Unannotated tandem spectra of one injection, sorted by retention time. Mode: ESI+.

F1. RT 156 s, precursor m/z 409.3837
M/Z	93.067	118.067	131.064	132.067	133.097	136.072	144.077	146.060	147.054	149.135	159.088	165.004	165.183	167.113	173.130	188.070	189.076	205.096	215.109	313.173	354.198	381.181
Rel. Int.	14	16	11	13	12	13	15	54	11	13	19	13	12	13	12	100	15	39	13	11	16	14

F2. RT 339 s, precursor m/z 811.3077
M/Z	158.903	166.025	175.008	184.074	184.174	268.866	273.091	330.012	339.912	398.897	409.160	416.079	425.135	426.141	428.163	429.803	457.156	501.261	515.956	625.085	682.913	743.949
Rel. Int.	5	6	5	5	5	5	5	5	6	6	10	5	100	29	5	5	7	5	5	5	5	5

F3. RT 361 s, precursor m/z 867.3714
M/Z	130.051	207.991	246.943	384.803	437.189	438.210	441.207	450.377	453.167	453.258	454.102	454.170	454.234	454.457	455.165	456.168	456.717	517.177	577.845	605.545	766.115	772.046
Rel. Int.	3	2	2	3	5	2	2	3	100	3	2	23	4	4	13	3	2	3	3	2	3	3

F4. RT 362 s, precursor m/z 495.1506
M/Z	84.076	166.153	185.155	202.110	216.833	225.136	233.045	253.059	281.055	303.121	304.281	316.111	330.114	343.126	351.338	353.133	372.875	437.195	438.196	439.201	455.293	479.125
Rel. Int.	11	12	14	14	10	11	14	11	12	14	11	11	14	13	12	11	12	100	13	13	13	10

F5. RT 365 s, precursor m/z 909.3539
M/Z	338.674	400.356	415.208	434.767	437.192	438.195	440.193	441.055	459.186	491.137	492.137	493.126	495.063	495.146	496.161	497.143	499.157	513.197	669.890	684.052	745.262	797.635
Rel. Int.	6	7	6	6	100	20	6	5	5	12	7	5	6	15	16	6	15	7	7	6	5	5

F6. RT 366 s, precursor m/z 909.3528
M/Z	243.112	341.313	359.033	396.175	412.943	435.957	437.193	438.193	438.253	439.199	491.129	492.133	493.143	495.150	496.081	496.153	497.149	498.146	499.166	583.247	698.003	905.537
Rel. Int.	5	4	4	4	5	7	100	37	4	9	5	6	5	29	5	12	6	5	20	5	4	6

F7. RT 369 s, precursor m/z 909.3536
M/Z	186.073	226.951	339.282	353.787	385.259	410.382	434.986	437.192	438.194	439.194	453.162	455.208	457.356	471.178	489.137	491.145	495.148	497.146	499.158	551.497	630.570	633.578
Rel. Int.	5	5	5	5	4	6	5	100	30	7	5	10	6	6	10	9	25	13	12	5	5	5

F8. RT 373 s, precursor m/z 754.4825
M/Z	138.054	184.073	196.799	241.025	242.908	295.227	302.153	320.214	323.048	390.847	437.190	437.234	438.194	440.189	440.869	453.163	454.178	470.195	604.142	627.026	657.258	703.398
Rel. Int.	10	8	7	9	7	8	9	8	7	7	100	13	43	8	7	7	7	7	8	8	7	7

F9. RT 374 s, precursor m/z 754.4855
M/Z	128.950	184.079	185.079	202.108	234.898	244.208	270.859	293.028	307.236	319.154	327.173	437.193	437.275	438.191	463.195	546.008	570.040	603.825	626.464	639.346	664.023	688.969
Rel. Int.	11	12	11	11	12	11	12	17	12	16	11	100	12	63	14	13	12	12	11	12	12	22

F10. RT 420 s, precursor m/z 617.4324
M/Z	113.131	133.085	175.095	176.096	199.126	203.126	212.992	265.167	285.180	299.185	307.215	308.254	341.302	341.343	342.311	348.910	377.268	382.086	442.122	510.059	517.317	553.264
Rel. Int.	13	10	13	10	16	13	11	11	16	10	10	11	100	11	13	11	11	12	11	11	11	11

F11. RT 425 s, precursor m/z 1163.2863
M/Z	242.284	243.284	243.950	288.948	312.087	347.044	410.192	458.126	496.949	532.333	672.934	713.960	742.659	811.596	832.570	840.677	877.210	922.003	923.014	931.441	942.961	983.187
Rel. Int.	100	9	13	9	9	9	12	7	7	11	8	7	12	9	8	7	12	33	9	9	9	8

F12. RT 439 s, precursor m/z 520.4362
M/Z	86.095	125.001	166.115	173.094	183.824	184.073	225.131	237.927	242.150	242.283	243.287	245.151	260.722	265.274	267.265	271.124	274.091	297.074	346.278	354.292	377.144	506.380
Rel. Int.	7	6	7	7	6	50	6	7	8	100	10	6	7	6	7	7	7	7	7	7	6	6

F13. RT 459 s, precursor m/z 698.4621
M/Z	65.968	86.094	104.102	125.003	134.996	163.009	184.073	257.924	279.956	356.075	377.067	393.067	423.999	431.217	439.334	499.349	503.418	526.276	537.259	540.900	579.901	585.376
Rel. Int.	11	10	9	9	10	11	100	10	12	11	10	11	11	9	9	9	9	11	10	9	9	10

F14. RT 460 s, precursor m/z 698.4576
M/Z	86.097	140.950	146.977	182.108	184.072	194.993	222.090	280.899	282.113	300.820	341.135	369.099	398.203	413.268	466.246	483.350	502.116	518.497	550.452	557.348	664.453	696.408
Rel. Int.	22	13	12	13	100	12	14	13	12	13	13	13	15	19	13	13	13	15	13	13	14	12

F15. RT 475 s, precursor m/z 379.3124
M/Z	137.972	164.926	182.084	183.087	184.070	185.074	187.206	195.085	196.091	200.146	255.119	258.132	264.268	265.015	270.126	277.071	293.198	293.906	308.293	376.978	377.310	379.311
Rel. Int.	8	10	42	10	11	8	8	12	7	13	11	10	8	9	10	10	8	8	11	7	19	100

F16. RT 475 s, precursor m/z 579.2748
M/Z	84.076	104.067	120.087	167.198	173.055	183.997	184.088	188.096	207.175	266.184	311.176	347.215	395.353	396.357	439.409	440.435	445.208	446.803	451.192	484.309	535.059	579.276
Rel. Int.	11	14	14	15	13	11	12	16	12	11	12	12	14	12	15	14	13	16	12	14	12	100

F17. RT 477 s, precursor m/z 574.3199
M/Z	77.010	91.022	111.047	113.046	119.084	120.089	127.146	133.031	133.063	135.080	143.090	196.080	208.129	217.105	224.990	239.109	248.984	257.129	275.141	376.878	421.237	557.278
Rel. Int.	12	17	11	14	100	20	19	13	28	14	13	12	15	13	11	13	16	12	12	12	13	11

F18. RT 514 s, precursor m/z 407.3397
M/Z	82.062	95.082	124.997	130.067	133.082	149.021	151.091	152.121	171.120	182.083	183.084	184.071	189.851	194.200	211.139	218.217	264.267	265.270	266.272	280.017	285.966	407.341
Rel. Int.	5	4	5	4	4	5	5	5	7	18	6	6	4	4	4	4	4	4	6	4	5	100

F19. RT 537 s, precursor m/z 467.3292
M/Z	87.040	89.062	102.089	114.039	115.073	119.052	124.077	125.067	151.093	157.084	162.132	169.098	177.111	183.053	199.051	200.053	201.089	202.099	239.152	282.233	324.271	423.316
Rel. Int.	10	11	12	10	13	13	10	11	12	10	10	11	15	20	100	10	12	9	9	12	12	9

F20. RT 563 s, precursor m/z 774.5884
M/Z	184.072	185.069	199.230	204.159	237.155	253.211	264.271	270.244	508.426	574.550	593.606	627.086	628.512	629.541	633.579	677.600	758.543	760.579	770.604	771.580	772.524	772.586
Rel. Int.	100	16	8	9	9	9	10	11	9	9	8	12	14	15	9	8	10	9	9	12	9	24

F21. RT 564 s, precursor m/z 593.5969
M/Z	81.069	95.086	98.982	134.088	145.087	174.095	184.071	189.090	281.282	286.181	309.324	310.309	311.312	313.280	327.343	334.201	338.332	407.359	411.381	454.435	535.414	559.294
Rel. Int.	12	11	18	16	11	12	35	11	11	13	23	100	31	11	23	12	12	14	50	12	11	14

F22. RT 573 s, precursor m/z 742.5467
M/Z	97.102	146.981	164.008	184.074	185.080	265.250	505.388	537.529	556.505	558.481	559.495	577.518	597.535	600.522	601.520	603.530	604.540	605.548	680.508	682.474	739.574	740.532
Rel. Int.	13	13	16	86	11	13	11	13	18	14	12	12	11	12	15	100	33	45	13	20	13	30

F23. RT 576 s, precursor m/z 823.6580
M/Z	146.984	184.072	185.077	186.081	211.941	235.148	252.289	268.014	271.248	423.327	424.324	425.328	441.329	538.459	630.626	636.591	753.590	757.547	765.502	766.566	787.635	823.670
Rel. Int.	19	100	14	19	10	10	10	10	10	84	33	18	31	9	9	9	11	10	13	27	10	15

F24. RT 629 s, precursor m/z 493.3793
M/Z	121.028	163.114	176.062	181.069	241.213	253.043	253.069	309.101	320.776	355.330	363.169	365.163	365.789	405.327	406.326	407.333	433.321	434.322	435.360	451.330	451.408	452.334
Rel. Int.	9	8	8	7	8	22	9	19	8	8	9	17	9	100	36	8	52	20	7	50	7	17

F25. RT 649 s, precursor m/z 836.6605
M/Z	95.088	117.090	118.094	145.097	175.141	184.072	197.084	203.128	210.150	234.178	261.172	320.232	435.288	494.335	567.523	597.489	639.503	653.590	776.581	780.609	781.539	836.662
Rel. Int.	28	54	27	30	30	68	29	71	31	39	45	26	26	26	28	39	29	29	29	35	29	100

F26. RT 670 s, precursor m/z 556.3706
M/Z	87.046	89.055	115.076	133.084	153.086	175.038	193.039	193.149	212.230	257.187	265.274	269.252	282.309	320.136	327.207	356.196	418.366	471.140	498.387	512.901	515.218	554.557
Rel. Int.	72	58	65	65	68	68	55	58	67	66	58	56	64	55	100	60	75	65	59	62	72	69

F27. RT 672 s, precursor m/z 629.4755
M/Z	95.086	101.062	103.074	111.114	120.111	132.102	135.117	158.961	162.049	164.148	283.280	299.062	309.201	313.275	319.224	515.304	531.479	555.596	574.496	575.698	588.513	629.481
Rel. Int.	22	14	14	14	13	12	15	13	13	14	14	15	14	26	14	13	13	14	18	13	13	100

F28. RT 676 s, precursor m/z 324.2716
M/Z	62.009	69.922	83.084	99.020	112.023	125.059	137.894	154.072	170.818	175.103	179.196	193.904	231.135	235.127	238.169	244.140	255.170	282.318	303.852	324.273
Rel. Int.	11	8	10	11	6	7	5	7	4	8	6	7	10	10	10	6	11	10	8	100

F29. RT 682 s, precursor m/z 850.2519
M/Z	203.129	223.063	285.013	299.057	341.015	355.070	355.150	356.068	357.070	358.075	359.026	360.017	371.099	373.090	429.090	445.129	666.636	780.546	781.553	782.564	783.566	808.011
Rel. Int.	27	33	22	19	59	100	17	22	28	17	22	21	73	18	31	18	17	27	18	32	21	27

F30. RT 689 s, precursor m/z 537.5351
M/Z	147.063	148.069	149.045	150.045	167.056	223.067	262.252	263.250	281.050	281.297	282.051	282.278	283.283	299.062	299.310	300.064	300.308	301.062	311.296	341.014	344.979	417.034
Rel. Int.	9	7	26	9	10	11	20	7	23	10	13	100	20	43	9	15	7	9	8	8	11	8

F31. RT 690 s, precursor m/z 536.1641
M/Z	109.041	147.063	149.044	167.056	225.041	262.251	280.260	281.050	281.291	282.278	283.280	299.060	299.305	300.060	300.302	301.054	310.311	359.029	360.028	415.032	416.040	417.033
Rel. Int.	13	16	29	10	13	36	11	37	50	100	27	72	44	22	14	10	16	19	14	15	13	14

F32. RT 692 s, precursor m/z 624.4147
M/Z	117.089	133.086	216.183	233.172	235.034	264.268	265.271	313.272	353.263	364.173	383.147	400.924	439.200	495.262	495.832	496.268	551.324	552.019	552.331	553.327	607.386	608.385
Rel. Int.	10	11	9	10	10	14	9	12	10	9	20	16	12	100	9	28	51	9	32	14	40	11

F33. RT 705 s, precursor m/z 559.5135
M/Z	51.044	120.922	133.086	134.085	139.073	145.070	177.065	183.099	202.981	203.174	226.959	227.199	228.098	259.166	264.271	284.270	310.309	323.353	399.234	489.447	543.426	559.514
Rel. Int.	15	16	13	14	13	13	14	15	15	14	15	14	12	15	13	14	18	13	15	13	13	100

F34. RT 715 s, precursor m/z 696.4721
M/Z	80.958	87.040	89.059	117.090	175.137	206.134	255.227	356.807	369.361	370.338	434.307	567.321	577.486	623.385	624.389	624.457	625.390	645.356	656.412	661.520	680.451	693.611
Rel. Int.	7	6	7	13	7	6	7	7	6	6	6	15	6	100	42	10	7	10	6	7	7	9

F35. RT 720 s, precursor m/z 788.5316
M/Z	86.093	104.102	117.092	157.137	166.110	184.074	185.079	191.121	264.268	337.198	425.245	489.353	599.490	612.438	724.902	747.480	748.495	751.462	772.566	783.139	785.575	786.599
Rel. Int.	8	8	8	7	7	100	8	8	7	8	7	7	7	7	8	11	12	7	7	7	11	9

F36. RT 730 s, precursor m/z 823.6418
M/Z	164.010	222.136	236.130	246.006	252.264	264.267	319.324	322.165	324.284	365.350	445.286	445.324	483.179	497.382	565.311	628.611	646.602	666.544	675.333	805.473	808.650	823.643
Rel. Int.	17	17	17	18	29	63	20	17	27	19	18	17	19	19	17	17	50	21	17	17	24	100

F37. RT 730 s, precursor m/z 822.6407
M/Z	89.064	145.106	146.987	164.005	184.075	218.919	221.225	240.063	250.866	264.269	282.327	305.986	326.781	339.278	405.312	640.493	646.600	648.395	707.654	767.541	819.698	822.640
Rel. Int.	16	15	23	16	32	16	16	14	18	26	16	15	14	16	16	15	21	17	15	16	16	100

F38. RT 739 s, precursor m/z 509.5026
M/Z	72.893	89.062	115.078	133.084	140.022	141.085	161.018	214.262	236.241	253.264	254.247	255.251	256.262	271.272	271.303	282.279	283.283	308.998	310.317	382.335	384.242	445.275
Rel. Int.	12	12	12	13	11	11	11	13	12	9	100	33	11	27	13	65	16	10	27	14	10	10

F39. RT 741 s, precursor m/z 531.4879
M/Z	90.062	121.100	131.081	151.091	159.082	161.134	171.100	177.111	181.102	212.123	213.179	213.245	225.123	226.957	227.198	246.226	253.126	273.115	278.257	357.131	401.850	531.484
Rel. Int.	13	14	12	14	14	15	14	15	12	14	13	15	15	13	16	16	14	13	13	17	17	100

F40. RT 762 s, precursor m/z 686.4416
M/Z	153.076	165.076	166.168	183.210	189.076	215.156	225.042	239.078	242.276	279.175	322.165	474.991	476.447	536.222	560.402	560.498	561.508	562.494	629.521	683.437	684.583	684.624
Rel. Int.	13	13	10	10	11	13	10	17	12	12	10	11	11	10	13	100	16	14	14	14	13	14

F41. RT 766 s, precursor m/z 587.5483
M/Z	107.087	159.047	181.951	195.122	239.141	242.853	260.161	264.259	284.281	299.282	303.181	306.287	323.210	336.988	353.276	367.293	375.010	397.317	552.313	584.533	585.537	587.549
Rel. Int.	9	9	11	10	11	15	15	10	14	11	10	11	14	14	10	11	13	11	11	11	19	100

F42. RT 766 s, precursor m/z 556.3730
M/Z	87.043	87.978	90.060	106.038	117.092	133.089	135.002	157.207	218.917	242.285	253.266	255.288	267.237	289.142	296.959	401.309	487.334	499.343	553.238	553.607	554.415	554.562
Rel. Int.	60	72	59	84	55	57	67	79	57	85	56	79	60	58	62	66	55	66	69	62	74	100

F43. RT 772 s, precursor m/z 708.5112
M/Z	142.095	147.079	184.075	240.233	409.309	411.342	462.471	478.331	495.262	496.275	551.326	552.339	552.485	607.392	608.399	609.396	663.456	664.462	691.572	704.793	705.637	708.511
Rel. Int.	14	14	40	15	15	14	23	15	33	17	72	31	16	100	16	19	81	45	16	16	15	16

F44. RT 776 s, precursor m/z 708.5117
M/Z	184.074	186.076	439.205	474.988	495.266	496.270	551.328	551.408	552.332	552.397	553.330	607.390	607.468	608.395	609.396	610.397	663.454	664.456	665.460	666.459	687.474	708.513
Rel. Int.	4	3	9	3	57	20	79	3	36	3	11	100	4	36	15	3	82	50	11	5	3	5

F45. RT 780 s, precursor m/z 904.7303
M/Z	62.919	117.089	124.088	216.911	222.140	222.161	233.174	240.223	242.282	243.287	244.223	247.164	305.987	430.166	430.921	551.321	607.389	608.390	629.473	663.454	774.546	850.687
Rel. Int.	15	13	12	15	14	16	13	11	100	22	11	18	11	12	16	15	14	23	14	26	11	17

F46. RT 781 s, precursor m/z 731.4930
M/Z	81.984	82.948	145.082	177.114	184.073	189.164	205.106	322.352	454.347	495.265	592.580	617.494	617.534	685.434	686.437	686.527	686.917	687.443	688.329	688.444	689.444	729.550
Rel. Int.	4	4	4	5	40	4	9	5	4	6	4	6	4	8	100	5	4	65	6	27	8	5

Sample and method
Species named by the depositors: Homo sapiens
MS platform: maXis
Preparation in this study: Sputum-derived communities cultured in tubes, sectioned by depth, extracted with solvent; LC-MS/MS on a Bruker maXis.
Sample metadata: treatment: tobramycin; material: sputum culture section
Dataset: 3D WinCF Tubes
Tags: cystic fibrosis
